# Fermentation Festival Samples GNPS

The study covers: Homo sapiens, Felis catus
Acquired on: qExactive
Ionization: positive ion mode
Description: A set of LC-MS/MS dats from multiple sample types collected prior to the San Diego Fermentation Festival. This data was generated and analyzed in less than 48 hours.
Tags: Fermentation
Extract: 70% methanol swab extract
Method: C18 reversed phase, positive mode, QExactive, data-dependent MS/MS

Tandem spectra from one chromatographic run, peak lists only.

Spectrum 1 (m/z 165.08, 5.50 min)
105.034:75 105.070:2 106.037:71 107.039:91 109.102:3 119.086:2 141.978:5 147.117:5 165.081:100

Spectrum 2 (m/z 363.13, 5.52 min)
105.034:100 106.037:28 163.075:43 164.079:29 165.081:12 166.083:6 197.012:17 198.016:4 215.023:7 319.048:4

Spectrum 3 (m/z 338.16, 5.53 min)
105.034:100 163.075:45 197.012:22 215.023:7 255.090:11 273.102:5 281.106:15 295.085:11 299.116:7 333.173:27

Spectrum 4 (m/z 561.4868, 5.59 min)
109.101:41 123.117:24 293.247:24 307.263:35 321.278:27 405.372:27 419.388:31 463.377:22 543.476:47 561.487:100

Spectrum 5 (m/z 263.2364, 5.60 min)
109.101:66 119.086:24 121.101:28 123.117:31 133.101:32 147.117:28 149.132:25 161.132:33 245.226:95 263.237:100

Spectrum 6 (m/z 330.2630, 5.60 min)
111.081:100 123.081:58 135.117:45 139.075:36 147.117:38 157.086:71 175.096:80 231.210:42 249.221:36 277.216:60

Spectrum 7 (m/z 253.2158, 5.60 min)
109.101:100 121.101:27 123.117:52 133.101:20 135.117:19 137.132:22 147.117:19 207.210:28 217.195:52 235.206:21

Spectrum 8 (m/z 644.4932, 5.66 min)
111.117:9 113.132:3 117.091:12 131.071:5 133.086:100 175.096:2 177.112:21 221.138:2 447.346:2

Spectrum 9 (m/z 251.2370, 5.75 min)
107.086:13 109.101:53 121.101:32 127.112:24 135.117:23 137.133:13 155.143:100 169.159:53 233.226:10 251.236:70

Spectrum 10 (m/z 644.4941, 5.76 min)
111.117:5 113.133:3 117.091:13 131.070:4 133.086:100 135.101:2 169.195:4 177.112:21 447.346:3 472.800:3

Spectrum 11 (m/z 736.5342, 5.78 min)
109.101:11 126.055:14 162.076:38 180.086:91 204.086:18 222.097:69 252.107:13 700.513:27 718.524:100 736.535:83

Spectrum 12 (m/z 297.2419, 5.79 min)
109.101:10 121.101:7 123.117:4 135.117:6 141.127:6 153.127:9 169.158:23 183.138:100 251.236:18 279.231:4

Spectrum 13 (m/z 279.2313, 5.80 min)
107.086:53 109.101:45 121.101:50 123.117:17 135.117:58 149.132:17 153.127:100 183.138:18 261.221:16 279.232:22

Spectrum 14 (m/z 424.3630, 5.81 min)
111.117:3 117.091:3 133.086:100 151.096:9 169.195:3 177.112:17 195.122:6 239.149:26 401.166:5 419.179:2

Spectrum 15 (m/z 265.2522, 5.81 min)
107.086:33 109.101:66 111.117:34 121.101:60 123.117:33 135.117:63 149.132:46 163.148:33 247.242:83 265.252:100

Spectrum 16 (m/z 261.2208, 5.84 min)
107.086:13 109.101:12 121.101:27 135.117:19 147.117:13 149.023:16 149.132:14 161.132:11 243.210:54 261.221:100

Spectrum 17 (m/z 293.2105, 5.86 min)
109.101:7 145.101:8 149.096:15 151.112:100 159.117:7 163.111:29 177.127:14 223.132:24 275.200:16 293.211:25

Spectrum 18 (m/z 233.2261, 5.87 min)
107.086:23 109.101:20 121.101:100 123.117:7 135.117:91 137.132:10 149.132:30 151.148:15 163.148:7 233.226:79

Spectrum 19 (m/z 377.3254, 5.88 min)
107.070:9 111.117:4 133.086:100 151.096:18 177.112:13 195.123:41 354.204:6 372.212:2

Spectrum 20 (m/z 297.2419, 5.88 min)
107.086:55 109.101:28 121.101:100 135.117:86 137.132:17 149.132:38 167.143:40 233.226:74 243.210:23 261.221:17

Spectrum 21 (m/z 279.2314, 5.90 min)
107.086:66 109.101:36 121.101:100 135.117:76 137.132:14 149.023:21 149.132:30 167.143:16 233.226:39 243.211:16

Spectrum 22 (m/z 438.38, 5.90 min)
111.117:4 113.132:3 125.132:3 127.148:3 133.086:100 151.096:7 177.112:19 195.122:7 239.148:29 421.350:3

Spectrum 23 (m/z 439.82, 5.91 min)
102.068:8 111.117:5 117.091:4 133.086:100 134.089:16 177.112:20 178.116:4 195.123:5 239.148:10 240.153:6

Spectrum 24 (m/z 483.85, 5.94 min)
102.068:8 111.117:4 117.091:5 124.081:4 133.086:100 134.089:22 177.112:21 178.115:7 283.175:5 284.178:4

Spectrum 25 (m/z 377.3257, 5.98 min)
107.070:8 111.117:5 133.086:100 151.097:14 177.112:11 195.122:35

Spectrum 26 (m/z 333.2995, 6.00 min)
107.071:17 111.117:3 122.911:2 133.086:74 151.096:100 204.138:2

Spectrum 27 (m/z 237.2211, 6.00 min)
107.086:36 109.101:43 121.101:71 123.117:33 135.117:85 137.132:18 149.132:56 163.148:33 219.211:100 237.221:85

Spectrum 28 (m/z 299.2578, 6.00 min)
109.101:100 111.117:45 121.101:62 123.117:65 127.112:99 133.101:40 141.127:64 147.117:33 161.132:31 245.226:35

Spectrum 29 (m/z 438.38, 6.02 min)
111.117:4 113.132:3 127.148:2 133.086:100 151.096:8 177.112:17 195.123:6 239.148:22

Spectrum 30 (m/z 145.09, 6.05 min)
103.956:18 121.966:100 122.020:23

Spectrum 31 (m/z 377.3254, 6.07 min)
107.070:11 111.117:4 133.086:100 151.096:16 177.112:10 195.123:37

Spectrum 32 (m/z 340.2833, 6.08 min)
109.101:9 111.117:8 133.101:7 142.159:12 245.226:10 263.237:18 280.263:33 298.274:94 322.273:11 340.284:100

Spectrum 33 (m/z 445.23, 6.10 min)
177.028:8 179.068:28 259.034:39 287.101:10 315.096:61 333.107:22 343.164:19 371.159:13 389.169:58 445.233:100

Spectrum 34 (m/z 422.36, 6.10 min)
133.086:100 134.089:34 151.096:7 152.995:6 162.979:6 177.112:10 178.115:5 180.989:42 195.122:5 239.148:6

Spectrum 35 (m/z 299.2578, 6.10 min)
109.101:100 111.117:74 121.101:46 123.117:53 133.101:57 147.117:58 155.143:69 161.132:55 175.148:47 245.226:80

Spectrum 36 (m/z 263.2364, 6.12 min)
107.086:22 109.101:58 121.101:31 123.117:35 133.101:29 147.117:28 149.132:25 161.132:30 245.226:100 263.236:88

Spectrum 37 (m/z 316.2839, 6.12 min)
109.101:100 111.117:47 119.086:39 121.101:50 123.117:37 133.101:52 147.117:50 161.132:44 173.117:38 245.226:60

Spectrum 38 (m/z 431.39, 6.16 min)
133.086:16 133.101:19 159.117:43 161.132:16 173.132:18 201.163:19 213.163:19 255.210:17 395.367:69 413.377:100

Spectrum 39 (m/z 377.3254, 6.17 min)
107.070:13 133.086:100 151.096:15 177.112:12 195.122:40

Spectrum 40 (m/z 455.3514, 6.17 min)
133.086:9 189.163:32 207.174:100 215.143:7 229.158:65 231.174:8 233.153:37 247.169:27 437.341:50 455.352:40

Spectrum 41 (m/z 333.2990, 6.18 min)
107.071:17 133.086:51 151.096:100

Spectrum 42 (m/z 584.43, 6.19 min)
103.039:48 103.076:7 111.117:5 113.133:3 117.091:7 127.148:3 131.070:8 133.086:100 147.065:5 177.112:22

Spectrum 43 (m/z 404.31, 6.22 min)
102.068:28 116.147:4 124.081:8 133.086:100 177.112:23 239.148:4 263.751:4 303.915:4 356.300:4 392.817:4

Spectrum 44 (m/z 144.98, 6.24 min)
103.956:14 121.966:100 122.019:11 144.982:3

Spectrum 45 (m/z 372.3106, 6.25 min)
109.101:88 121.101:57 123.117:63 133.101:39 149.132:34 161.132:55 163.148:41 245.226:95 263.237:100 337.273:53

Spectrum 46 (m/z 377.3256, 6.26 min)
107.071:12 133.086:100 151.096:17 177.112:13 195.123:35 357.053:2 369.990:2

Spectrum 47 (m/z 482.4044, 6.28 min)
111.117:3 117.091:3 133.086:100 151.097:3 177.112:21 183.210:2 195.122:4 239.149:5 283.175:11

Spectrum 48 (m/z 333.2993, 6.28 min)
107.070:14 133.086:51 149.060:4 151.096:100 305.217:2

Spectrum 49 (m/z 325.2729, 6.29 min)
107.086:23 109.101:100 121.101:40 123.117:69 135.117:25 137.132:35 149.132:20 153.127:20 307.262:48 325.271:96

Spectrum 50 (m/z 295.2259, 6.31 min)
105.070:54 107.086:68 109.101:82 119.086:60 121.101:82 133.101:87 135.117:63 147.117:69 277.216:100 295.228:60

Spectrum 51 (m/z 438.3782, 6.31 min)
107.071:2 111.117:2 117.091:2 133.086:100 151.096:9 177.112:14 195.122:7 239.149:21

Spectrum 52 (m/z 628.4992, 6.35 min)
103.076:2 111.117:3 113.133:3 117.091:10 125.132:2 127.148:2 131.070:4 133.086:100 141.164:2 177.112:20

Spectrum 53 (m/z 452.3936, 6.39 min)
111.117:3 117.091:3 127.148:2 133.086:100 141.163:2 151.096:8 177.112:15 195.123:8 239.148:21

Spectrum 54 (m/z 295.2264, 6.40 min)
109.101:88 119.086:71 121.101:69 133.101:100 147.117:81 161.132:67 179.143:65 245.226:95 277.216:91 295.228:85

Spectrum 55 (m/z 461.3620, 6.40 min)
107.086:6 109.065:7 109.102:7 135.117:6 153.091:100 179.107:8 183.100:5 275.273:8 415.357:17 443.353:20

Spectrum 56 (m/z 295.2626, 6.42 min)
109.101:76 119.086:52 121.101:46 123.117:50 133.101:71 135.117:45 147.117:55 161.132:49 245.226:100 263.237:54

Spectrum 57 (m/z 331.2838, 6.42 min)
103.076:10 109.101:99 111.117:10 123.117:45 137.133:16 149.096:34 239.237:17 257.247:23 271.205:11 313.274:100

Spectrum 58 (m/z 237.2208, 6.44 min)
107.086:53 109.101:48 121.101:57 123.117:36 135.117:74 137.132:21 149.132:52 163.148:32 219.210:100 237.221:93

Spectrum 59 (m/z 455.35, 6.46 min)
109.101:9 121.101:11 123.117:15 133.086:16 135.117:10 245.226:100 269.226:20 325.288:26 437.343:12 455.345:11

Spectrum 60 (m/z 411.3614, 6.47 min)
109.101:7 133.086:7 145.101:7 157.101:20 159.117:13 175.112:7 211.148:9 253.195:10 393.351:52 411.362:100

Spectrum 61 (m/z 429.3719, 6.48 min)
109.101:25 157.101:35 159.117:27 171.117:16 199.148:16 211.148:17 225.075:18 253.195:18 393.352:100 411.363:77

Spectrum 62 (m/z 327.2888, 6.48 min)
107.086:21 109.101:100 111.117:67 121.101:34 123.117:56 135.117:34 137.132:29 161.132:25 273.257:21 291.268:26

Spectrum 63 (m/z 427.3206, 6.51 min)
107.086:2 109.101:3 121.101:2 135.117:4 243.174:3 273.221:12 353.283:2 381.314:67 409.302:3 427.319:100

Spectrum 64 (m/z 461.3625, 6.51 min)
145.101:34 153.091:95 185.132:35 199.148:46 239.179:56 285.184:45 379.335:100 397.347:35 425.341:70 443.354:33

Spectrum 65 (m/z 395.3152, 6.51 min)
107.086:53 109.101:61 121.101:100 133.101:64 135.117:58 145.101:86 147.117:68 149.133:41 159.117:76 377.304:57

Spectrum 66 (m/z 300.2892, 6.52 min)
100.076:49 109.101:63 111.081:40 111.117:100 114.092:46 121.101:63 135.117:64 149.132:43 282.279:42 300.288:47

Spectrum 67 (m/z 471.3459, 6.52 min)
147.117:11 161.132:25 191.179:18 203.180:6 351.304:7 369.315:39 393.315:9 411.325:100 435.326:9 453.334:11

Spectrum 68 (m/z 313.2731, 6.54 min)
103.076:3 105.124:3 109.102:31 111.117:3 121.101:3 123.117:12 169.122:3 239.238:5 257.246:16 313.274:100

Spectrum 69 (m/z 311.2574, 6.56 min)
109.101:36 121.101:21 123.117:29 135.117:26 141.127:46 169.122:60 169.159:28 183.138:100 251.236:26 279.231:24

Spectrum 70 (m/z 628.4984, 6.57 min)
103.076:4 111.117:6 117.091:13 125.132:3 127.148:3 131.070:3 133.086:100 177.112:20

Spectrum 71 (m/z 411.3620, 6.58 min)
109.101:14 157.101:20 159.117:35 161.132:11 171.117:11 177.127:16 211.147:12 253.195:17 393.351:63 411.361:100

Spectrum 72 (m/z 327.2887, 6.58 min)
109.101:100 111.117:57 121.101:63 123.117:62 133.101:36 135.117:36 137.132:38 155.142:77 161.132:40 273.256:36

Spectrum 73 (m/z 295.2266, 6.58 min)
101.024:43 107.086:54 109.101:85 119.085:45 121.101:57 133.101:49 135.117:43 151.112:51 179.143:58 277.216:100

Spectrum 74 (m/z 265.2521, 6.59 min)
107.086:32 109.101:59 111.117:31 121.101:62 123.117:32 135.117:78 149.132:54 163.148:33 247.242:91 265.252:100

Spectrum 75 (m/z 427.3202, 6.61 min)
109.101:5 243.174:8 289.179:5 311.237:6 325.253:5 339.268:15 340.276:39 381.315:100 409.306:15 427.319:73

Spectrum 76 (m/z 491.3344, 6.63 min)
107.086:2 109.102:2 149.097:2 211.094:57 227.127:2 228.131:2 447.321:2 450.305:10 456.341:2 491.332:100

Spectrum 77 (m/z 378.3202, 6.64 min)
103.039:13 103.076:10 107.071:10 117.054:5 119.071:8 133.086:35 151.096:100

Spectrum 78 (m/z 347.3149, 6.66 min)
103.075:15 107.070:27 107.085:4 109.101:6 111.117:10 121.101:3 133.086:100 151.096:91 161.132:4 174.128:11

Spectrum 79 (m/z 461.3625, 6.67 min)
107.049:27 109.101:30 123.117:27 145.102:24 189.090:27 301.288:28 343.300:24 397.346:23 425.341:66 443.352:100

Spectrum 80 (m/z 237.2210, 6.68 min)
107.086:30 109.101:45 121.101:62 123.117:34 135.117:80 137.132:23 149.132:51 163.148:34 219.210:100 237.221:96

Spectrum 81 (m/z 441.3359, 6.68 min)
109.102:7 121.101:6 135.117:6 285.185:8 327.267:6 340.276:36 341.283:40 405.311:6 423.324:100 441.331:81

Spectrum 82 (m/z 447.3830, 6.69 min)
109.101:28 143.070:25 145.101:26 147.116:25 157.101:33 159.116:43 173.132:31 393.351:100 411.366:33 429.335:31

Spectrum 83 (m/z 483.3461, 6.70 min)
107.086:46 109.101:40 125.096:100 159.117:57 187.148:43 189.112:71 191.179:65 219.138:43 233.153:90 247.168:30

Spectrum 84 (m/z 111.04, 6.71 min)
102.956:100

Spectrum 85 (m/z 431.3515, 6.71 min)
107.086:37 109.101:50 121.101:48 133.101:32 135.117:100 149.132:44 163.148:61 177.163:33 275.273:73 367.336:41

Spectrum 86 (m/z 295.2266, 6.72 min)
107.086:35 109.101:65 119.085:41 121.101:41 125.096:41 133.101:42 135.117:36 151.111:64 267.268:34 277.216:100

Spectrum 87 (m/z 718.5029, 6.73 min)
115.087:100 141.066:4 223.074:9 240.101:4 303.280:4 331.274:12 349.284:19 457.273:11 474.298:4 475.282:6

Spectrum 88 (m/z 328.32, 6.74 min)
109.102:27 110.105:12 111.117:18 112.120:5 121.101:4 123.117:16 137.133:5 310.310:40 311.294:100 328.323:21

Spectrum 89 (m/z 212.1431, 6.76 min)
120.081:32 181.100:31 194.124:3 212.143:100

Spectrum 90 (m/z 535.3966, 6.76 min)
109.102:2 121.102:2 122.924:2 163.075:10 235.129:4 317.209:4 335.219:35 535.403:100

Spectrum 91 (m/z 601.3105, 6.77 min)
179.068:18 259.034:38 315.096:100 443.180:15 471.175:18 499.242:58 501.258:9 527.237:31 545.248:21 601.311:64

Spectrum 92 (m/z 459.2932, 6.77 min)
107.086:2 109.029:2 109.101:2 127.039:30 153.018:9 171.029:8 199.024:100 217.034:15 251.163:5 325.293:3

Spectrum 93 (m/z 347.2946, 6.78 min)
107.086:58 109.101:50 121.101:79 133.101:53 135.117:83 147.117:100 161.132:86 189.164:97 203.179:75 301.288:82

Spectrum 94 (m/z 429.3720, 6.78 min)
107.086:33 109.101:42 123.117:36 133.101:36 147.117:34 157.101:52 159.117:46 175.111:44 393.351:83 411.363:100

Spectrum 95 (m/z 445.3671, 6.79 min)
109.101:31 135.080:29 139.002:25 157.013:39 175.112:27 191.106:58 203.018:38 287.200:53 409.346:64 427.357:100

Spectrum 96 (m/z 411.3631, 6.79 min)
107.086:57 109.102:56 121.101:62 133.101:55 135.117:69 147.117:62 161.132:50 201.164:93 393.351:68 411.368:100

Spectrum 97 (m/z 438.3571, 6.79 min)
109.101:7 133.086:9 181.122:14 207.137:7 221.153:12 235.169:22 277.215:6 375.325:57 385.310:100 403.319:23

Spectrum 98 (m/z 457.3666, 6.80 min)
109.101:47 121.101:36 123.117:57 137.132:90 197.008:39 201.164:67 229.195:37 315.232:53 379.335:36 427.357:100

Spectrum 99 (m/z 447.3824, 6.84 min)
109.101:31 121.101:43 123.117:24 135.117:27 147.117:24 149.132:21 159.117:28 393.351:100 411.362:80 429.379:25

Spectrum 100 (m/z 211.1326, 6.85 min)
105.034:57 105.070:11 113.060:10 133.101:28 147.116:9 149.059:100 157.101:14 175.148:9 193.122:28 193.158:10
